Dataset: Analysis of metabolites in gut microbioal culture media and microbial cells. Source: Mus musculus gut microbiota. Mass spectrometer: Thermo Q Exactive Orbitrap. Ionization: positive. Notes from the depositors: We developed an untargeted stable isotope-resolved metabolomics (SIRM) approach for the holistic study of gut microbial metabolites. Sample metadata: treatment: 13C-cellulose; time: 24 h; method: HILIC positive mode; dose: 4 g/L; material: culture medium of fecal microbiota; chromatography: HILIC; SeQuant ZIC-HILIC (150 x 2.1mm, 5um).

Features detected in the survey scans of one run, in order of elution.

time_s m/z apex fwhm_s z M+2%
908 138.091 2.3e6 14 - -
911 531.937 1.1e6 17 1 33
912 130.050 1.1e6 19 - -
917 102.128 2.5e6 27 - -
917 139.123 7.3e5 148 - -
918 131.118 4.1e6 19 - -
918 138.091 2.2e6 11 - -
918 133.125 1.6e6 6 - -
918 113.108 8.6e5 17 1 -
920 133.584 4.2e6 19 - -
920 246.181 2.5e6 19 1 -
920 86.097 1.4e6 23 - -
920 90.092 1.3e6 36 - -
920 169.097 1.3e6 9 - -
920 125.071 8.7e5 22 - -
920 134.086 5.2e5 19 - -
925 499.965 9.2e5 16 1 -
925 76.095 9.1e5 6 - -
927 138.091 2.2e6 10 - -
927 169.097 1.9e6 13 1 -
927 397.211 1.3e6 14 1 -
927 130.050 1.0e6 10 - -
927 113.108 9.2e5 22 - -
928 208.105 6.4e5 17 1 -
930 118.123 8.8e5 30 - -
934 73.085 6.7e5 29 - -
934 86.061 6.7e5 26 - -
934 174.124 6.6e5 17 1 -
934 88.076 5.5e5 166 - -
935 102.128 2.3e6 6 - -
937 131.118 4.2e6 20 - -
937 133.125 1.6e6 19 - -
937 86.097 1.3e6 17 - -
937 76.095 1.0e6 10 - -
937 207.113 9.5e5 17 1 -
937 228.170 5.3e5 20 1 -
938 132.102 4.5e6 227 - -
938 138.091 2.1e6 14 - -
941 167.081 1.3e6 32 1 -
942 161.128 8.3e5 29 1 -
944 189.134 3.3e6 17 1 -
944 102.128 2.3e6 17 - -
944 188.139 9.2e5 14 1 25
948 133.125 1.1e6 11 - -
951 265.127 1.9e6 29 - -
954 131.118 2.6e6 11 - -
954 133.125 1.0e6 13 - -
954 454.232 6.7e5 27 1 -
954 73.085 5.2e5 24 - -
955 138.091 2.1e6 19 - -
955 158.117 1.2e6 19 1 -
955 113.108 8.9e5 76 - -
955 157.133 8.1e5 22 1 -
955 226.118 5.6e5 26 - -
958 485.282 1.1e6 19 1 -
961 130.050 1.1e6 19 - -
961 238.116 1.1e6 34 1 -
961 427.221 9.6e5 30 1 -
963 89.108 5.3e6 14 - -
963 333.165 6.8e5 23 - -
964 86.097 1.2e6 16 - -
964 156.149 6.3e5 245 - -
965 76.095 1.1e6 23 - -
970 89.108 5.7e6 16 - -
973 102.128 2.5e6 9 - -
974 138.091 2.2e6 19 - -
974 84.081 1.0e6 6 - -
974 112.087 1.0e6 27 - -
974 229.118 9.7e5 44 1 -
974 85.077 8.9e5 22 - -
975 199.107 3.0e6 30 1 -
975 259.128 7.6e5 29 - -
980 125.071 1.8e6 11 - -
980 130.050 1.1e6 7 - -
980 86.097 1.0e6 11 - -
981 84.081 4.5e6 7 - -
981 134.086 9.8e5 23 - -
981 76.095 9.5e5 11 - -
981 257.180 6.9e5 16 - -
981 303.154 5.4e5 21 1 -
983 477.248 7.6e5 17 1 -
985 84.081 5.7e6 11 1 2
985 128.071 4.6e6 19 1 -
985 102.128 2.5e6 10 - -
985 138.091 2.3e6 19 - -
985 125.071 1.9e6 14 - -
985 148.116 1.8e6 14 1 6
985 531.314 1.1e6 16 1 -
985 249.134 9.9e5 21 - -
985 112.087 9.6e5 33 - -
985 102.092 9.3e5 19 1 -
985 358.200 8.8e5 16 1 -
985 267.158 8.2e5 19 - -
985 195.087 7.6e5 24 - -
987 89.108 5.5e6 10 - -
987 129.102 9.4e5 19 - -
987 99.092 7.9e5 24 - -
987 148.097 5.5e5 53 - -
988 169.094 1.5e6 21 1 -
988 288.142 1.2e6 26 - -
988 85.077 9.8e5 7 1 -
990 123.055 1.2e6 11 - -
991 439.232 4.8e5 21 - -
996 85.077 8.1e5 9 - -
998 86.097 9.6e5 6 - -
1000 89.108 5.6e6 13 - -
1000 73.085 5.3e5 33 - -
1001 133.125 1.0e6 57 - -
1003 102.128 2.6e6 10 - -
1004 289.139 8.1e5 24 1 -
1006 216.170 6.2e5 17 1 -
1008 115.087 8.4e5 9 - -
1017 123.055 4.6e6 42 1 4
1017 115.087 1.2e6 14 1 -
1017 76.095 9.7e5 17 - -
1017 70.066 4.8e5 7 - -
1018 255.097 3.7e6 42 1 19
1018 138.091 2.2e6 9 - -
1018 260.114 1.1e6 42 1 -
1020 102.128 2.2e6 11 - -
1026 319.149 2.1e6 24 1 3
1027 100.076 5.5e6 29 - -
1027 89.108 5.3e6 13 - -
1027 138.091 2.3e6 14 - -
1027 130.097 9.6e5 30 - -
1027 127.098 6.7e5 17 - -
1027 112.087 6.3e5 62 1 4
1027 70.066 5.5e5 10 - -
1030 86.097 9.0e5 26 - -
1034 130.050 9.9e5 10 - -
1037 102.128 2.4e6 24 - -
1041 259.159 1.1e6 50 1 -
1046 138.091 2.1e6 14 - -
1047 75.101 1.3e6 6 - -
1049 89.108 5.2e6 4 - -
1051 123.055 1.3e6 17 - -
1051 158.027 1.2e6 304 - -
1051 130.097 1.0e6 7 - -
1053 89.108 5.5e6 20 - -
1053 118.123 9.5e5 46 - -
1054 189.134 1.1e6 17 1 -
1060 130.050 1.1e6 20 - -
1060 135.102 7.3e5 32 - -
1062 70.066 4.8e5 9 - -
1067 100.076 5.0e6 14 - -
1067 147.587 2.1e6 30 - -
1067 130.097 1.3e6 33 1 -
1067 70.066 5.0e5 19 - -
1069 294.167 1.1e6 29 - -
1073 102.128 2.5e6 20 - -
1073 200.114 5.5e5 40 - -
1076 130.050 1.0e6 7 - -
1077 86.097 9.1e5 7 - -
1079 135.102 7.5e5 10 - -
1082 102.128 2.5e6 27 - -
1082 138.091 2.1e6 7 - -
1082 113.108 8.8e5 7 - -
1083 86.097 9.3e5 10 - -
1085 89.108 5.1e6 13 - -
1086 118.123 9.0e5 48 - -
1089 100.076 5.1e6 24 1 -
1089 76.095 8.4e5 23 - -
1092 200.619 4.9e5 19 - -
1093 138.091 2.3e6 9 - -
1095 86.097 9.5e5 14 - -
1108 89.108 4.5e6 7 - -
1108 135.102 7.5e5 11 - -
1108 86.097 7.5e5 10 - -
1109 100.076 4.7e6 12 - -
1109 102.128 2.1e6 12 - -
1114 130.050 1.1e6 12 - -
1114 135.102 8.2e5 11 - -
1119 100.076 4.9e6 11 - -
1120 139.123 9.5e5 224 - -
1121 102.128 2.6e6 10 - -
1121 113.108 9.2e5 19 - -
1124 130.050 1.1e6 10 - -
1125 135.101 7.4e5 7 - -
1127 89.108 5.1e6 4 - -
1131 102.128 2.4e6 10 - -
1131 118.123 9.2e5 13 - -
1135 130.050 1.0e6 14 - -
1141 100.076 5.3e6 36 - -
1141 102.128 2.7e6 17 - -
1141 118.123 9.7e5 13 - -
1141 86.097 8.4e5 20 - -
1145 135.101 7.9e5 42 - -
1147 130.050 1.0e6 12 - -
1148 113.108 9.5e5 30 - -
1150 89.108 4.1e6 16 - -
1154 294.167 1.3e6 37 1 -
1155 102.128 2.1e6 6 - -
1160 86.097 8.3e5 14 - -
1161 102.128 2.5e6 13 - -
1161 76.095 6.6e5 10 - -
1164 86.097 8.6e5 11 - -
1165 145.108 2.7e6 38 1 -
1165 118.123 9.2e5 31 - -
1167 147.587 3.1e6 30 - -
1171 139.123 6.5e5 8 - -
1173 130.050 1.0e6 17 - -
1175 89.108 4.1e6 22 - -
1175 76.095 6.9e5 9 - -
1178 102.128 2.4e6 9 - -
1182 86.097 8.8e5 24 - -
1186 113.108 1.6e6 12 - -
1186 139.123 1.5e6 14 - -
1186 130.050 9.3e5 14 - -
1186 135.101 7.9e5 13 - -
1186 116.107 4.9e5 116 - -
1188 118.123 9.1e5 20 - -
1191 139.123 1.1e6 20 - -
1195 145.108 5.5e5 11 - -
1200 135.102 7.2e5 5 - -
1203 76.095 6.6e5 21 - -
1206 100.076 5.3e6 51 - -
1206 89.108 4.3e6 9 - -
1206 102.128 2.6e6 31 - -
1206 113.108 1.1e6 19 - -
1206 118.123 9.4e5 5 - -
1206 86.097 8.4e5 20 - -
1207 139.123 1.0e6 20 - -
1211 135.102 7.7e5 19 - -
1213 130.050 1.2e6 25 - -
1214 118.123 9.4e5 10 - -
1214 145.108 4.8e5 20 - -
1215 100.076 5.0e6 5 - -
1221 86.097 8.7e5 10 - -
1226 113.108 1.2e6 6 - -
1227 100.076 4.6e6 18 - -
1227 135.101 7.9e5 7 - -
1230 130.050 1.0e6 16 - -
1236 89.108 3.7e6 18 - -
1236 113.108 1.2e6 13 - -
1236 118.123 9.8e5 15 - -
1236 143.105 7.9e5 5 - -
1237 139.123 1.1e6 11 - -
1237 130.050 9.0e5 5 - -
1240 102.128 2.1e6 19 - -
1241 100.076 4.9e6 16 - -
1241 86.097 8.1e5 8 - -
1243 76.095 5.1e5 4 - -
1248 113.108 1.1e6 14 - -
1249 130.050 1.0e6 14 - -
1251 118.123 1.1e6 8 - -
1253 100.076 4.5e6 7 - -
1253 89.108 2.9e6 8 - -
1258 135.102 9.0e5 24 - -
